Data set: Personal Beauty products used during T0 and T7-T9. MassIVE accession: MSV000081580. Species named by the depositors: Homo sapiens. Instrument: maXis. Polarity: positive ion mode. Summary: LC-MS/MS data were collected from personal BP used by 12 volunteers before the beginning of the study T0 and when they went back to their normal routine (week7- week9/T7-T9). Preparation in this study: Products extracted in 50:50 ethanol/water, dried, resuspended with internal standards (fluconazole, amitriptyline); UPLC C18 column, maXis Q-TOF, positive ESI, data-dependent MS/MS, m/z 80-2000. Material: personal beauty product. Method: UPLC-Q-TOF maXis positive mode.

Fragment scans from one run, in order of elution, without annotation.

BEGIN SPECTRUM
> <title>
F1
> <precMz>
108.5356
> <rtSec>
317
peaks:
87.007, 1.000
98.014, 0.531
93.055, 0.323
89.960, 0.123
END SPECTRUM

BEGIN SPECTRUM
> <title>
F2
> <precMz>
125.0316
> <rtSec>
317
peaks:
91.017, 1.000
125.031, 0.962
END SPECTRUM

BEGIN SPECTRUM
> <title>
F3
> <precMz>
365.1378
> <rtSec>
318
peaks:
365.133, 1.000
276.783, 0.754
330.216, 0.655
295.119, 0.618
298.892, 0.573
323.159, 0.491
299.118, 0.473
149.023, 0.464
254.014, 0.464
342.249, 0.418
251.199, 0.409
347.325, 0.409
305.930, 0.391
205.013, 0.336
223.148, 0.318
193.921, 0.300
317.201, 0.300
303.191, 0.291
END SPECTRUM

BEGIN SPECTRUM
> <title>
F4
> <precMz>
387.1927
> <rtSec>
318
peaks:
387.194, 1.000
228.156, 0.533
101.062, 0.519
331.127, 0.511
97.992, 0.504
225.023, 0.504
138.998, 0.481
275.195, 0.459
311.308, 0.444
205.127, 0.437
319.137, 0.415
175.016, 0.400
315.115, 0.385
344.758, 0.385
344.190, 0.363
385.298, 0.348
285.167, 0.341
352.199, 0.319
END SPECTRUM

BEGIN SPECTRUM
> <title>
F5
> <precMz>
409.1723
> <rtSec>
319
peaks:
409.174, 1.000
284.141, 0.452
356.187, 0.445
359.240, 0.431
339.221, 0.377
181.085, 0.356
325.146, 0.356
259.157, 0.336
242.922, 0.315
252.928, 0.315
177.126, 0.308
307.989, 0.294
289.176, 0.288
295.171, 0.267
270.175, 0.247
357.235, 0.185
160.801, 0.041
END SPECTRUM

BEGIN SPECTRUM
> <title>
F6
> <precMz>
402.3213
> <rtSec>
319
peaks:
387.197, 1.000
90.063, 0.605
132.103, 0.596
402.326, 0.569
257.129, 0.477
331.218, 0.459
369.154, 0.440
133.967, 0.431
304.201, 0.413
289.166, 0.404
243.148, 0.385
265.121, 0.339
331.124, 0.303
217.952, 0.293
335.209, 0.293
317.041, 0.248
285.171, 0.239
290.049, 0.229
END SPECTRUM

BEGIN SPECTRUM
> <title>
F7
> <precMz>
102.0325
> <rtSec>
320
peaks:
79.017, 1.000
88.023, 0.951
100.030, 0.686
80.025, 0.289
97.029, 0.260
91.025, 0.216
88.106, 0.108
END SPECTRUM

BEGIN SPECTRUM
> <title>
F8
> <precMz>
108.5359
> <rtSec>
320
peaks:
98.511, 1.000
77.996, 0.444
76.998, 0.320
89.572, 0.107
END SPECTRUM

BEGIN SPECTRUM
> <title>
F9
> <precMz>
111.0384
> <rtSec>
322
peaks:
98.511, 1.000
99.015, 0.446
96.011, 0.340
99.531, 0.327
108.536, 0.321
98.491, 0.296
105.472, 0.176
98.740, 0.157
END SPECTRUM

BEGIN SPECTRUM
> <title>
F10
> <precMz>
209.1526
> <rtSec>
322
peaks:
149.133, 1.000
153.093, 0.810
107.082, 0.754
135.118, 0.714
209.150, 0.698
191.080, 0.556
91.054, 0.540
159.114, 0.540
99.046, 0.508
151.025, 0.452
79.053, 0.428
177.147, 0.381
168.149, 0.373
136.122, 0.357
175.118, 0.357
177.125, 0.349
201.110, 0.349
95.084, 0.341
END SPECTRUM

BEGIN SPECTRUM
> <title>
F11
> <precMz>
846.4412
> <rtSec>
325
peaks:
437.197, 1.000
133.088, 0.773
102.065, 0.547
415.212, 0.540
617.413, 0.513
114.133, 0.493
543.039, 0.473
258.150, 0.467
312.228, 0.467
237.138, 0.460
619.212, 0.427
461.946, 0.413
117.093, 0.407
89.072, 0.393
88.047, 0.380
146.089, 0.380
601.131, 0.380
80.058, 0.373
END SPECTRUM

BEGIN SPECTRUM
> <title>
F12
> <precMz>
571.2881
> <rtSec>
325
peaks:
438.195, 1.000
437.196, 0.845
124.078, 0.482
451.072, 0.417
183.075, 0.387
155.004, 0.351
320.922, 0.351
469.798, 0.351
97.994, 0.345
415.281, 0.339
540.994, 0.339
176.098, 0.327
540.513, 0.310
119.083, 0.298
133.090, 0.298
455.156, 0.298
177.113, 0.286
319.937, 0.280
END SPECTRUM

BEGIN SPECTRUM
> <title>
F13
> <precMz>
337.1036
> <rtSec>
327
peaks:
337.108, 1.000
335.213, 0.460
109.103, 0.303
295.168, 0.263
314.135, 0.215
226.107, 0.197
211.038, 0.193
308.153, 0.193
88.897, 0.189
157.135, 0.189
303.120, 0.189
314.904, 0.175
276.166, 0.145
299.163, 0.136
248.980, 0.132
235.964, 0.118
331.211, 0.114
281.814, 0.096
END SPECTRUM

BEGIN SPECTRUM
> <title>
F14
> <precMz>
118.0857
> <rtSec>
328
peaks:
118.084, 1.000
113.963, 0.208
END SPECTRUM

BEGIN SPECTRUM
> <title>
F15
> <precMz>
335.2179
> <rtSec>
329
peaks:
197.112, 1.000
191.058, 0.841
298.167, 0.812
174.049, 0.710
331.221, 0.681
314.921, 0.652
319.286, 0.652
159.004, 0.623
217.070, 0.623
295.164, 0.623
295.205, 0.623
291.232, 0.594
335.215, 0.565
259.179, 0.319
297.937, 0.319
259.205, 0.261
331.873, 0.217
END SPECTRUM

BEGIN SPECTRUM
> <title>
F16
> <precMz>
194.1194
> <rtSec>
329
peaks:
167.068, 1.000
152.944, 0.677
163.078, 0.625
97.990, 0.448
134.085, 0.385
END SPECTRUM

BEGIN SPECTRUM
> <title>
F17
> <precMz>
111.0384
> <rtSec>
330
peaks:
88.023, 1.000
96.010, 0.957
87.004, 0.514
100.031, 0.486
77.998, 0.450
79.017, 0.450
97.026, 0.443
99.011, 0.400
100.992, 0.136
87.038, 0.086
END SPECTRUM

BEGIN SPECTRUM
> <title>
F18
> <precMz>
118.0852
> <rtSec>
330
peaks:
118.085, 1.000
91.053, 0.182
END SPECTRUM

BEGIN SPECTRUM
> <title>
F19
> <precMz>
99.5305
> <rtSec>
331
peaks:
97.027, 1.000
88.022, 0.687
99.532, 0.557
90.522, 0.473
END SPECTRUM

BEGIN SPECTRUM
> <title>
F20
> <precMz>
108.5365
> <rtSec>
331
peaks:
98.512, 1.000
107.026, 0.277
86.005, 0.239
97.516, 0.200
88.508, 0.197
99.282, 0.045
END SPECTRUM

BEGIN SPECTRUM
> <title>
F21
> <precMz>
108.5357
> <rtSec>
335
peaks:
87.005, 1.000
105.009, 0.774
99.103, 0.419
100.941, 0.403
99.950, 0.387
END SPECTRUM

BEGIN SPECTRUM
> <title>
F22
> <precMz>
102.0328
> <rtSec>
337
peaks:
88.022, 1.000
79.017, 0.609
97.029, 0.396
89.022, 0.181
87.996, 0.176
99.978, 0.029
END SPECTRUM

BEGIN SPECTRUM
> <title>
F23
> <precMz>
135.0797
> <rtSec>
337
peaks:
135.079, 1.000
117.093, 0.491
117.070, 0.441
END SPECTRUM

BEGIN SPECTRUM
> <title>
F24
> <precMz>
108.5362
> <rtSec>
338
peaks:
87.003, 1.000
97.024, 0.923
97.949, 0.769
98.012, 0.738
106.913, 0.446
END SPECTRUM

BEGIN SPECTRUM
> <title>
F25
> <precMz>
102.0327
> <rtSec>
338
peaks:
79.015, 1.000
88.021, 0.587
97.028, 0.476
100.034, 0.441
84.955, 0.357
90.865, 0.112
END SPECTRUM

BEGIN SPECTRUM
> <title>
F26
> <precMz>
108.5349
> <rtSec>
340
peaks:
96.009, 1.000
98.511, 0.741
98.012, 0.510
86.507, 0.476
88.019, 0.448
98.493, 0.434
97.515, 0.420
104.792, 0.406
98.601, 0.084
END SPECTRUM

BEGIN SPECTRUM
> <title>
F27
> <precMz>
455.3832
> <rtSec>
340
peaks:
350.306, 1.000
306.285, 0.389
455.380, 0.389
192.046, 0.354
233.120, 0.320
207.068, 0.309
327.228, 0.303
325.006, 0.297
258.057, 0.292
351.308, 0.286
239.125, 0.269
338.263, 0.257
177.089, 0.234
276.086, 0.229
413.262, 0.223
353.379, 0.211
352.300, 0.183
443.123, 0.177
END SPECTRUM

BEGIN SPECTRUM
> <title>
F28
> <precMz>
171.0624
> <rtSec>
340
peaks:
97.101, 1.000
97.990, 0.810
154.962, 0.595
END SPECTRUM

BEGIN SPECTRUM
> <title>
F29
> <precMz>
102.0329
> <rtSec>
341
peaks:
88.023, 1.000
79.017, 0.497
97.027, 0.386
87.910, 0.172
88.073, 0.110
END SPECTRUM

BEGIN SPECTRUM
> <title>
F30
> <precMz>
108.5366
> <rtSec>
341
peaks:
98.512, 1.000
89.506, 0.762
87.005, 0.335
97.513, 0.330
90.524, 0.312
90.948, 0.205
98.256, 0.085
END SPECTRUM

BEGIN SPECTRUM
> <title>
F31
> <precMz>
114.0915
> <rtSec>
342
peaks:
114.090, 1.000
76.901, 0.248
81.543, 0.234
91.540, 0.234
94.223, 0.073
END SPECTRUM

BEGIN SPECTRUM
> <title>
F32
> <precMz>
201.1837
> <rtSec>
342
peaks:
201.180, 1.000
179.105, 0.474
97.103, 0.428
117.089, 0.356
89.059, 0.330
131.968, 0.211
101.964, 0.098
101.948, 0.062
END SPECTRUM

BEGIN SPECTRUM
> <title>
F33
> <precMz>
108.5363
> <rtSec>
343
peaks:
90.948, 1.000
100.002, 0.833
97.994, 0.548
101.853, 0.238
END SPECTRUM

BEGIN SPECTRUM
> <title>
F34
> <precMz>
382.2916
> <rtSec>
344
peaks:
132.101, 1.000
162.921, 0.460
336.149, 0.444
268.163, 0.437
323.166, 0.437
340.200, 0.413
331.214, 0.405
363.154, 0.381
364.159, 0.365
324.160, 0.333
294.000, 0.325
321.268, 0.325
344.201, 0.317
335.144, 0.310
191.055, 0.302
292.101, 0.294
271.039, 0.286
316.886, 0.286
END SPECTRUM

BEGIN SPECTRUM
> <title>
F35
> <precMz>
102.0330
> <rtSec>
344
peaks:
88.022, 1.000
79.017, 0.584
91.026, 0.343
97.026, 0.285
100.034, 0.275
79.884, 0.077
END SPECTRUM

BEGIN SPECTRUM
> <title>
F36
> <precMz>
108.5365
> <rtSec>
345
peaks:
98.513, 1.000
98.010, 0.605
89.513, 0.318
87.031, 0.180
END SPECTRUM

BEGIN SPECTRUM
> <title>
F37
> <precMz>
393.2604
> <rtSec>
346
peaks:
393.262, 1.000
120.000, 0.173
298.095, 0.173
338.106, 0.158
325.199, 0.153
335.184, 0.148
305.124, 0.137
373.202, 0.130
278.058, 0.122
354.265, 0.122
80.950, 0.117
115.035, 0.117
275.066, 0.117
331.220, 0.102
389.201, 0.102
285.050, 0.094
277.071, 0.092
351.177, 0.092
END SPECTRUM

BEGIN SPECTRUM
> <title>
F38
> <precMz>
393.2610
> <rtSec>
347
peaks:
393.262, 1.000
166.091, 0.140
320.702, 0.130
338.161, 0.114
250.872, 0.105
332.152, 0.097
337.098, 0.097
117.093, 0.088
264.087, 0.088
339.826, 0.088
271.049, 0.079
240.135, 0.075
149.028, 0.074
310.934, 0.074
330.079, 0.066
218.155, 0.061
349.782, 0.042
177.158, 0.037
END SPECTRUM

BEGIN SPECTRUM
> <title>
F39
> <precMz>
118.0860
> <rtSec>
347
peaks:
118.086, 1.000
113.020, 0.182
END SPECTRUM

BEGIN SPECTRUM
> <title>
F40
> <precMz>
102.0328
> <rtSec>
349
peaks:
88.022, 1.000
97.025, 0.439
100.030, 0.354
79.037, 0.245
79.016, 0.235
96.999, 0.184
84.953, 0.160
END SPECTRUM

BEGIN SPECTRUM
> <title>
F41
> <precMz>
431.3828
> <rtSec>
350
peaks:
326.305, 1.000
431.385, 0.431
132.101, 0.320
327.308, 0.276
241.156, 0.145
291.962, 0.145
331.212, 0.131
378.296, 0.128
125.032, 0.126
372.964, 0.121
157.087, 0.119
263.044, 0.119
251.915, 0.111
351.166, 0.109
348.853, 0.099
313.205, 0.097
282.338, 0.092
376.385, 0.092
END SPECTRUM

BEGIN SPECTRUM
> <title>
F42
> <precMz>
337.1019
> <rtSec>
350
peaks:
315.087, 1.000
317.307, 0.933
335.213, 0.797
236.058, 0.784
153.022, 0.703
219.134, 0.703
186.996, 0.689
157.030, 0.581
294.904, 0.486
314.907, 0.473
291.117, 0.459
188.983, 0.432
END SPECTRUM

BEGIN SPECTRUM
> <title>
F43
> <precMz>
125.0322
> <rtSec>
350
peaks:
125.029, 1.000
88.009, 0.509
END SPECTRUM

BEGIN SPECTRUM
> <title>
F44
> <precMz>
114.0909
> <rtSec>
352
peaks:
114.091, 1.000
113.704, 0.328
113.967, 0.289
END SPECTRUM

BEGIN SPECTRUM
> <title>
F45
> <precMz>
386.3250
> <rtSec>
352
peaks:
386.325, 1.000
132.102, 0.457
281.246, 0.178
351.258, 0.153
81.072, 0.146
225.898, 0.144
117.091, 0.136
287.957, 0.136
165.093, 0.123
266.044, 0.123
199.175, 0.121
322.116, 0.115
208.050, 0.113
352.255, 0.110
370.725, 0.110
383.036, 0.110
282.243, 0.106
282.280, 0.106
END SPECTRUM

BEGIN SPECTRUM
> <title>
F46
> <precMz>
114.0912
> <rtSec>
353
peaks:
114.089, 1.000
103.513, 0.327
101.675, 0.266
94.042, 0.234
85.425, 0.131
98.166, 0.028
END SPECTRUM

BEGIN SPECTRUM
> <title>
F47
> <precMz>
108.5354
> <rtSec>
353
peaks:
77.998, 1.000
87.006, 0.954
86.005, 0.539
END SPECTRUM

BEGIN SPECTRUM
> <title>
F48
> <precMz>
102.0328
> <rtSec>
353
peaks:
99.532, 1.000
88.023, 0.982
90.525, 0.696
97.029, 0.677
79.518, 0.424
81.522, 0.228
79.017, 0.210
97.526, 0.210
97.774, 0.210
97.603, 0.188
89.598, 0.148
98.668, 0.112
END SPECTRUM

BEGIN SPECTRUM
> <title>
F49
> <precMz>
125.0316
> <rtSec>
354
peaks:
88.955, 1.000
97.105, 0.633
125.029, 0.417
101.976, 0.304
END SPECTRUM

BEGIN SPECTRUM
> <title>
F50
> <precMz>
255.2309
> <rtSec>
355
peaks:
135.114, 1.000
121.100, 0.657
106.980, 0.629
237.214, 0.621
129.088, 0.602
109.101, 0.565
153.976, 0.556
234.125, 0.528
238.219, 0.528
111.080, 0.500
232.010, 0.500
85.100, 0.491
212.988, 0.472
221.210, 0.472
181.157, 0.454
95.084, 0.426
170.872, 0.426
177.041, 0.426
END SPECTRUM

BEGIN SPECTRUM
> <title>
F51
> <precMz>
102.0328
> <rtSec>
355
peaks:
79.021, 1.000
88.021, 0.843
84.957, 0.786
97.030, 0.743
100.032, 0.686
79.004, 0.586
100.081, 0.500
81.016, 0.386
END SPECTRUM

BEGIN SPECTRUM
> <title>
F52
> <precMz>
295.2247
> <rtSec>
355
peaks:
295.222, 1.000
173.093, 0.567
159.112, 0.478
250.919, 0.418
222.003, 0.396
217.152, 0.381
232.932, 0.351
212.994, 0.306
278.197, 0.291
157.047, 0.276
249.224, 0.224
277.213, 0.149
END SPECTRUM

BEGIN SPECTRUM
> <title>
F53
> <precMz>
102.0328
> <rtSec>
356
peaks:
88.022, 1.000
97.027, 0.769
79.016, 0.740
88.043, 0.424
100.033, 0.311
91.026, 0.254
88.076, 0.119
END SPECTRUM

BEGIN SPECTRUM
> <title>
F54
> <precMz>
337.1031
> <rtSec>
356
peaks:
337.108, 1.000
286.169, 0.562
319.285, 0.535
259.064, 0.518
314.163, 0.518
313.198, 0.500
277.177, 0.421
295.229, 0.421
277.872, 0.412
279.010, 0.386
316.175, 0.368
334.180, 0.368
244.066, 0.333
275.158, 0.316
319.361, 0.307
241.020, 0.298
222.113, 0.219
182.782, 0.123
END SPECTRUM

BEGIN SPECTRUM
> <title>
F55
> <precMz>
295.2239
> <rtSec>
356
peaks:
295.226, 1.000
90.983, 0.445
279.073, 0.434
167.143, 0.405
135.120, 0.376
165.059, 0.330
212.948, 0.330
254.934, 0.295
277.909, 0.295
100.076, 0.289
158.053, 0.289
80.947, 0.272
253.020, 0.266
236.198, 0.249
222.122, 0.220
279.233, 0.197
261.029, 0.179
276.106, 0.121
END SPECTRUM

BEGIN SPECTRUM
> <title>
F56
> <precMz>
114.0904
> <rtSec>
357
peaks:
114.090, 1.000
114.500, 0.067
END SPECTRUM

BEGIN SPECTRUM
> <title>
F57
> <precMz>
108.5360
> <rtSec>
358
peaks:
98.511, 1.000
87.005, 0.602
100.521, 0.566
96.008, 0.496
89.504, 0.177
93.668, 0.159
97.756, 0.106
98.562, 0.053
END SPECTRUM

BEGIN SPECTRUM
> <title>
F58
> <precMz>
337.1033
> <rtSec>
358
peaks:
337.099, 1.000
335.216, 0.426
314.128, 0.361
295.181, 0.323
181.125, 0.310
183.999, 0.310
245.154, 0.297
207.099, 0.290
311.126, 0.206
234.189, 0.181
293.135, 0.135
257.151, 0.123
END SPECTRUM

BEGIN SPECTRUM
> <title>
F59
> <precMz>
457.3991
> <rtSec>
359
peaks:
352.321, 1.000
457.397, 0.529
353.323, 0.436
435.145, 0.085
428.115, 0.083
331.246, 0.082
355.040, 0.079
132.098, 0.078
354.325, 0.078
285.177, 0.074
319.876, 0.074
286.091, 0.072
294.085, 0.072
257.103, 0.071
407.836, 0.071
399.981, 0.069
351.401, 0.066
308.306, 0.062
END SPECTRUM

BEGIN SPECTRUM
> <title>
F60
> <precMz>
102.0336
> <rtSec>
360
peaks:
97.028, 1.000
88.022, 0.730
79.016, 0.358
91.026, 0.353
100.040, 0.074
END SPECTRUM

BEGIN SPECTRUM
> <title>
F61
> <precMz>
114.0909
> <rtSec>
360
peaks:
114.090, 1.000
95.322, 0.400
END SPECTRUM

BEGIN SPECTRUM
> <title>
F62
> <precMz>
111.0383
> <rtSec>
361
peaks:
88.024, 1.000
79.017, 0.573
99.008, 0.473
98.931, 0.373
83.055, 0.209
END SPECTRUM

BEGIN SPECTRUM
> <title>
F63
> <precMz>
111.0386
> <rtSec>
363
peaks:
88.024, 1.000
99.010, 0.842
87.004, 0.710
77.998, 0.526
79.016, 0.518
91.022, 0.465
100.099, 0.263
END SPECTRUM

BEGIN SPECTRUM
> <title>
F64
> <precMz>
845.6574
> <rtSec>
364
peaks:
434.322, 1.000
435.327, 0.605
837.507, 0.136
437.853, 0.115
436.330, 0.101
367.128, 0.099
685.333, 0.097
729.129, 0.092
807.981, 0.090
433.318, 0.086
470.272, 0.083
505.733, 0.083
667.192, 0.083
434.996, 0.081
657.320, 0.081
657.237, 0.079
611.238, 0.078
745.154, 0.076
END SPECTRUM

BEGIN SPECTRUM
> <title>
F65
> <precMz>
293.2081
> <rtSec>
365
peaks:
293.212, 1.000
235.048, 0.474
213.218, 0.399
157.055, 0.387
251.237, 0.382
224.925, 0.370
275.165, 0.364
249.036, 0.318
272.172, 0.301
171.124, 0.295
196.858, 0.289
261.065, 0.272
217.099, 0.254
226.945, 0.237
270.986, 0.231
211.037, 0.220
181.947, 0.133
140.137, 0.064
END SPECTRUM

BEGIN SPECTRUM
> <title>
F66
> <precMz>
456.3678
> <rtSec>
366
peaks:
456.369, 1.000
176.131, 0.595
81.068, 0.578
194.137, 0.552
336.178, 0.543
235.060, 0.509
352.259, 0.500
265.147, 0.491
352.322, 0.440
135.079, 0.431
341.220, 0.405
422.025, 0.379
401.167, 0.371
307.266, 0.354
283.009, 0.336
346.207, 0.336
345.198, 0.319
369.154, 0.310
END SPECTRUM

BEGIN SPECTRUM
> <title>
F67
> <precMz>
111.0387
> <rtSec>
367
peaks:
99.010, 1.000
91.007, 0.647
87.001, 0.588
88.021, 0.520
96.013, 0.520
END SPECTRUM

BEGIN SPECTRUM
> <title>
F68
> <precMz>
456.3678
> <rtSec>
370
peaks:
456.367, 1.000
307.265, 0.590
394.323, 0.465
345.201, 0.444
368.325, 0.438
83.996, 0.410
132.101, 0.410
195.013, 0.403
190.086, 0.361
439.352, 0.312
334.260, 0.306
397.226, 0.271
327.177, 0.243
450.818, 0.229
438.381, 0.167
453.778, 0.125
386.319, 0.083
END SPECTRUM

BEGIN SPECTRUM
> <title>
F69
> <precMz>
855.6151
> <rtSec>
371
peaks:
410.323, 1.000
468.278, 0.352
411.324, 0.282
188.053, 0.204
380.232, 0.135
315.188, 0.132
469.285, 0.115
146.089, 0.096
465.248, 0.093
467.852, 0.089
206.796, 0.088
483.259, 0.086
563.090, 0.086
427.277, 0.079
89.057, 0.078
400.737, 0.072
472.123, 0.071
328.182, 0.068
END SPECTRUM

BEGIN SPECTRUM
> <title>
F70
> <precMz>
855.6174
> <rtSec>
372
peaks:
410.324, 1.000
411.330, 0.573
468.286, 0.344
470.282, 0.268
206.064, 0.215
469.282, 0.215
465.177, 0.168
472.279, 0.168
133.081, 0.165
465.276, 0.165
78.059, 0.162
283.267, 0.148
293.172, 0.148
196.042, 0.145
188.066, 0.137
402.031, 0.123
813.623, 0.120
473.290, 0.115
END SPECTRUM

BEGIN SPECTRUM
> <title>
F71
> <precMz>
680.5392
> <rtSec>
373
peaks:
410.323, 1.000
411.326, 0.300
215.196, 0.118
412.339, 0.107
410.366, 0.094
486.174, 0.092
342.098, 0.089
188.053, 0.083
246.014, 0.080
432.317, 0.078
580.388, 0.070
215.036, 0.061
257.141, 0.061
430.311, 0.060
402.099, 0.056
132.101, 0.054
586.275, 0.052
413.347, 0.051
END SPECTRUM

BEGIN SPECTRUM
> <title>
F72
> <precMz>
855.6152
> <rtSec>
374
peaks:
410.322, 1.000
411.328, 0.383
468.278, 0.244
469.281, 0.196
188.058, 0.135
410.397, 0.125
605.413, 0.123
206.069, 0.115
468.346, 0.108
465.331, 0.104
155.095, 0.101
315.184, 0.095
345.205, 0.093
413.322, 0.092
470.278, 0.092
584.418, 0.092
427.289, 0.090
505.898, 0.090
END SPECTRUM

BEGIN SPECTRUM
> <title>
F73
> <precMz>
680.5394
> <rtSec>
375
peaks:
410.322, 1.000
411.321, 0.292
117.091, 0.220
326.064, 0.191
579.402, 0.181
618.416, 0.177
480.249, 0.159
451.245, 0.155
630.817, 0.144
327.196, 0.137
412.341, 0.137
330.877, 0.130
500.227, 0.130
350.172, 0.112
299.012, 0.108
451.427, 0.101
636.095, 0.101
413.807, 0.094
END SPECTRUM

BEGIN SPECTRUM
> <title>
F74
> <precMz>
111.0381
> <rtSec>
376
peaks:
87.004, 1.000
91.022, 0.621
109.024, 0.621
99.013, 0.583
END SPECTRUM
